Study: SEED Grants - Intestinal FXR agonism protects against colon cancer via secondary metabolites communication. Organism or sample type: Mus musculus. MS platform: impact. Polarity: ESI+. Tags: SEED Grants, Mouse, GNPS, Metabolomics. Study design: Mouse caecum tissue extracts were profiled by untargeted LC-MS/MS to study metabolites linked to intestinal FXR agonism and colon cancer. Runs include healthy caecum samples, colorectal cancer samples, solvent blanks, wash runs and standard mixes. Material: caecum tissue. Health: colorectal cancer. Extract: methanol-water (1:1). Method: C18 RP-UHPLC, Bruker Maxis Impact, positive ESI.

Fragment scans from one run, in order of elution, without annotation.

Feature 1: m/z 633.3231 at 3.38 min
large [>30%] at m/z 286.153, 258.158, 127.086, 415.193, 187.086, 316.128.
medium [5-30%] at m/z 215.138, 159.089, 416.200, 298.138, 287.158, 197.127, 130.064, 299.102, 170.062, 348.179, 216.097, 243.130, 259.162, 132.081, 528.277, 429.213, 312.157, 288.135, 317.133, 299.142, 330.160.
small [<5%] at m/z 213.143.

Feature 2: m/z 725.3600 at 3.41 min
large [>30%] at m/z 725.362.
medium [5-30%] at m/z 169.133, 625.305, 659.837, 660.344, 560.275, 306.161, 197.127, 157.095, 669.327, 616.789, 559.785, 668.813.
small [<5%] at m/z 185.095, 625.803, 280.164, 397.217, 198.132, 201.120, 398.203, 551.275, 603.298, 120.082, 284.161, 427.206, 272.132, 716.845, 170.138.

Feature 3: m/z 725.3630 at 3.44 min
large [>30%] at m/z 725.361.
medium [5-30%] at m/z 169.135, 616.793, 660.840, 659.845, 660.338, 306.161, 475.683, 143.114, 617.280, 487.543, 625.291, 280.168, 542.247, 551.253, 622.032, 513.692, 285.186, 505.662, 185.090, 201.124, 508.844, 339.119, 559.783, 669.328, 716.348, 207.109, 427.702.

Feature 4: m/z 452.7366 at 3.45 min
large [>30%] at m/z 263.138, 408.234, 120.080, 237.134.
medium [5-30%] at m/z 209.138, 195.112, 380.239, 361.187, 254.159, 112.086, 371.207, 264.140, 155.080, 157.105, 274.154, 167.117, 192.112, 416.228, 363.213, 409.238, 252.133, 440.230, 302.151, 140.081, 207.112, 391.208, 185.092, 316.176.

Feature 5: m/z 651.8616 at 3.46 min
large [>30%] at m/z 120.081, 165.102, 276.134, 255.144, 543.327, 272.167, 259.106.
medium [5-30%] at m/z 273.118, 242.084, 186.089, 175.118, 456.295, 183.112, 277.135, 285.156, 200.138, 363.168, 544.325, 260.111, 216.098, 384.148, 372.185, 248.137, 166.105, 254.144, 437.212, 455.223, 353.217.

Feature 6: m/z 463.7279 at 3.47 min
large [>30%] at m/z 463.728, 390.188.
medium [5-30%] at m/z 209.140, 237.131, 167.117, 455.222, 157.110, 383.173, 371.204, 155.080, 263.133, 381.682, 140.081, 399.165, 112.088, 254.155, 274.152, 255.145, 398.128, 217.135, 306.112, 308.934, 102.058, 411.185, 94.070.

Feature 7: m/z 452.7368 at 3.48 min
large [>30%] at m/z 263.138, 408.234, 120.081, 237.134.
medium [5-30%] at m/z 195.112, 209.138, 254.160, 157.105, 361.187, 155.081, 380.239, 371.207, 112.086, 264.139, 274.154, 167.117, 192.112, 363.214, 252.133, 409.239, 302.151, 440.228, 140.082, 207.112, 194.128, 177.102, 166.132, 316.177.

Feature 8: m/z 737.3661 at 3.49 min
large [>30%] at m/z 459.243, 227.101, 233.150, 388.165, 260.105, 199.106, 328.150, 441.236.
medium [5-30%] at m/z 487.234, 329.152, 460.249, 310.141, 569.292, 616.272, 442.233, 300.152, 228.102, 101.073, 215.136, 357.176, 257.121, 261.108, 687.312, 344.180, 104.054, 339.162, 389.169, 132.103.

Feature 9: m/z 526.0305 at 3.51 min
large [>30%] at m/z 260.104, 199.106, 175.116, 388.161, 173.126, 487.234, 104.053, 371.139, 489.293, 112.085, 149.073, 200.142, 183.109, 239.110, 361.203, 136.077.
medium [5-30%] at m/z 228.132, 472.269, 311.171, 159.092, 389.170, 257.125, 253.163, 339.170, 421.235, 310.142, 170.061, 187.140.

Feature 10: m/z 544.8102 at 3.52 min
large [>30%] at m/z 187.143.
medium [5-30%] at m/z 215.138, 268.164, 188.146, 446.272, 175.118, 183.148, 259.139.
small [<5%] at m/z 276.165, 216.141, 211.143, 355.196, 328.709, 143.117, 219.079, 353.253, 157.096, 169.133, 142.123, 185.091, 217.137, 191.084, 101.071, 280.166, 298.121, 372.222, 171.112, 447.276.

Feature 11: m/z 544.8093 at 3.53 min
large [>30%] at m/z 187.143.
medium [5-30%] at m/z 215.138, 268.165, 446.272, 183.148, 188.146, 175.118, 259.139, 355.198, 211.144, 143.118, 353.254.
small [<5%] at m/z 219.078, 142.122, 157.097, 216.140, 169.132, 276.166, 328.707, 86.097, 101.072, 280.164, 217.136, 171.113, 104.052, 185.091, 191.083, 447.278.

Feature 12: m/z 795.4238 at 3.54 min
large [>30%] at m/z 795.427, 464.247, 492.243, 474.235, 591.312, 573.304, 563.315, 446.239, 361.149, 205.097, 292.130, 444.243, 493.251, 345.176.
medium [5-30%] at m/z 387.208, 120.080, 327.166, 330.179, 379.159, 274.118, 429.208, 433.211, 592.312, 574.289, 556.288, 343.135, 273.161, 300.190.

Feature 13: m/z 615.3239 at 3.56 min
large [>30%] at m/z 288.201, 532.272, 315.128.
medium [5-30%] at m/z 186.087, 244.091, 175.118, 129.102, 403.229, 289.203, 158.093, 141.064, 271.175, 383.192, 514.264, 226.083, 169.062, 298.103, 200.138, 316.134, 533.273, 428.213, 216.097, 215.139, 201.123, 411.185, 229.119, 294.142, 227.065.

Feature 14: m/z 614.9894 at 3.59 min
large [>30%] at m/z 288.202, 532.273, 175.118, 186.086.
medium [5-30%] at m/z 315.129, 129.102, 244.092, 403.229, 169.061, 289.204, 298.103, 141.066, 158.092, 271.175, 226.081, 201.124, 86.097, 215.137, 200.139, 242.185, 514.261, 294.145, 383.191, 229.120, 533.277, 216.098, 428.214, 357.174.

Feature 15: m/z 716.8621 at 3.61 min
large [>30%] at m/z 159.112, 187.106, 594.767, 245.184.
medium [5-30%] at m/z 258.106, 215.137, 530.253, 243.133, 595.267, 530.752, 197.129, 101.069, 283.143, 241.085, 595.767, 545.213, 132.103, 371.191, 246.184, 487.244, 430.192, 301.145, 474.738, 240.097, 616.300, 452.218, 259.106, 86.099.

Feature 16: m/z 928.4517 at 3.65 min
large [>30%] at m/z 292.129, 136.074, 272.171, 861.416, 185.127, 476.247, 348.192, 181.095.
medium [5-30%] at m/z 157.133, 400.230, 676.334, 790.380, 675.355, 547.289, 928.451, 363.169, 293.132, 747.385, 365.215, 255.144, 862.422, 528.281, 894.441, 200.105, 201.086, 434.203, 329.152, 529.284.

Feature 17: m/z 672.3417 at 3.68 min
large [>30%] at m/z 216.097, 306.158.
medium [5-30%] at m/z 242.147, 105.065, 199.069, 329.144, 159.094, 630.821, 324.155, 227.102, 129.103, 258.108, 199.105, 181.060, 141.100, 649.329, 188.101, 536.244, 510.229, 225.120, 371.192, 284.163, 214.153, 482.235, 638.322, 329.181, 315.180, 217.099.

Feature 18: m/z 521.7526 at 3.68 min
large [>30%] at m/z 187.086, 230.127, 159.091, 204.135, 132.080, 120.080, 217.090, 258.121.
medium [5-30%] at m/z 129.101, 351.198, 207.114, 288.113, 99.057, 422.237, 346.134, 147.112, 121.084, 158.080, 231.130, 435.192, 234.124, 213.101, 185.105, 387.200, 364.147, 201.088, 188.090, 189.093.

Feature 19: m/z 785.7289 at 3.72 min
large [>30%] at m/z 267.115, 424.153, 769.348, 295.111.
medium [5-30%] at m/z 293.111, 355.195, 222.094, 268.119, 175.118, 770.352, 682.316, 584.303, 136.075, 581.268, 227.103, 169.096, 282.180, 129.102, 608.274, 425.155, 406.200, 434.201, 752.391, 240.132, 199.105, 537.238, 477.234, 243.134.

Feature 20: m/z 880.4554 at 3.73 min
large [>30%] at m/z 233.164, 156.075, 880.457, 261.156, 255.144, 120.082, 262.118.
medium [5-30%] at m/z 326.182, 874.772, 546.264, 842.767, 484.222, 782.451, 530.241, 732.334, 226.088, 541.270, 845.410, 768.916, 286.112, 184.073, 375.210, 486.257, 793.732, 497.304, 295.111, 231.098, 373.166.

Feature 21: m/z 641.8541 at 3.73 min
large [>30%] at m/z 227.100, 199.108, 199.178, 340.184, 245.185.
medium [5-30%] at m/z 228.109, 598.303, 341.161, 488.274, 499.255, 288.208, 375.698, 200.179, 584.372, 298.143, 528.270, 350.672, 527.263, 294.179, 175.120, 573.299, 328.151, 301.170, 627.303, 565.277, 110.071, 389.687, 554.259.

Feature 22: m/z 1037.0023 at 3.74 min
large [>30%] at m/z 1037.001, 785.370, 242.148.
medium [5-30%] at m/z 361.182, 232.139, 786.372, 327.238, 561.295, 470.261, 674.383, 486.217, 157.133, 185.127, 767.350, 245.077, 672.283, 286.139, 599.303, 757.373, 355.234, 601.245, 415.179, 460.250, 975.484, 644.316, 789.407, 243.150, 787.375.

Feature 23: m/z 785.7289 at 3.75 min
large [>30%] at m/z 267.115, 424.152, 769.348, 295.110.
medium [5-30%] at m/z 222.093, 136.077, 175.118, 268.119, 406.195, 169.096, 584.305, 293.110, 770.351, 355.200, 129.101, 425.155, 227.102, 581.265, 682.311, 608.267, 199.106, 240.135, 282.178, 752.391, 537.231, 298.138, 347.172, 456.241.

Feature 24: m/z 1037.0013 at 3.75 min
large [>30%] at m/z 1037.001, 785.370, 242.148, 361.179.
medium [5-30%] at m/z 232.140, 561.297, 460.249, 674.380, 470.260, 157.132, 327.238, 757.374, 786.369, 672.284, 599.308, 245.075, 644.326, 286.137, 185.129, 656.324, 543.242, 399.225, 415.183, 767.351, 675.393, 581.289, 562.297, 789.403.

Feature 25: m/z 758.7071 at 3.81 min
large [>30%] at m/z 216.097.
medium [5-30%] at m/z 242.148, 324.155, 329.180, 217.101, 355.043, 333.061, 199.071, 105.065, 258.106, 181.060, 159.091, 227.104, 565.258, 371.193, 129.103, 346.208, 298.154, 195.114, 312.117, 241.080, 638.330, 657.319, 188.103, 353.180, 329.146, 440.214.
small [<5%] at m/z 240.097.

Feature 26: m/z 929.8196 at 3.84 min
large [>30%] at m/z 327.211, 500.306, 272.170, 813.457, 619.840, 511.263, 371.236.
medium [5-30%] at m/z 587.336, 541.343, 611.304, 795.442, 268.164, 501.306, 328.220, 620.334, 700.370, 381.249, 215.140, 718.848, 611.801, 718.346, 814.456, 468.275, 457.197, 774.894, 643.342, 216.096, 299.221.

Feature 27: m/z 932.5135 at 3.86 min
large [>30%] at m/z 500.306, 932.512, 813.455, 381.248, 216.097.
medium [5-30%] at m/z 268.164, 587.336, 501.309, 353.255, 215.138, 327.213, 187.143, 700.372, 929.960, 814.457, 346.179, 272.170, 795.443, 433.211, 657.318, 329.181, 355.198, 929.456, 930.453, 468.281, 643.348, 682.369, 183.149.

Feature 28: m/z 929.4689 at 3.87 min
large [>30%] at m/z 216.097, 657.318, 500.309, 327.213.
medium [5-30%] at m/z 586.283, 329.180, 242.148, 457.241, 272.169, 813.461, 587.339, 215.138, 261.090, 329.143, 258.108, 638.331, 511.260, 380.152, 324.155, 231.096, 371.190, 187.142, 692.364, 268.165, 619.841, 822.456, 346.204, 353.251.

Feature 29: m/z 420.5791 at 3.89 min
large [>30%] at m/z 380.208, 285.132, 110.071, 257.138, 136.076, 212.117, 227.111, 129.102, 120.080.
medium [5-30%] at m/z 398.217, 233.164, 119.048, 226.157, 375.240, 258.142, 381.215, 137.079, 340.199, 225.175, 262.148, 289.153, 240.111, 91.056, 286.134, 352.215, 185.091, 202.116, 330.213.

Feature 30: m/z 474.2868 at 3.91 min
large [>30%] at m/z 120.081, 438.246.
medium [5-30%] at m/z 465.282, 253.162, 168.075, 254.147, 86.096, 186.086, 455.269, 213.135, 115.089, 140.083, 112.088, 327.212, 171.110, 143.116, 466.285, 467.268, 312.203, 129.097, 420.235, 279.168, 439.250, 465.788, 310.183, 233.164, 326.196, 257.172.
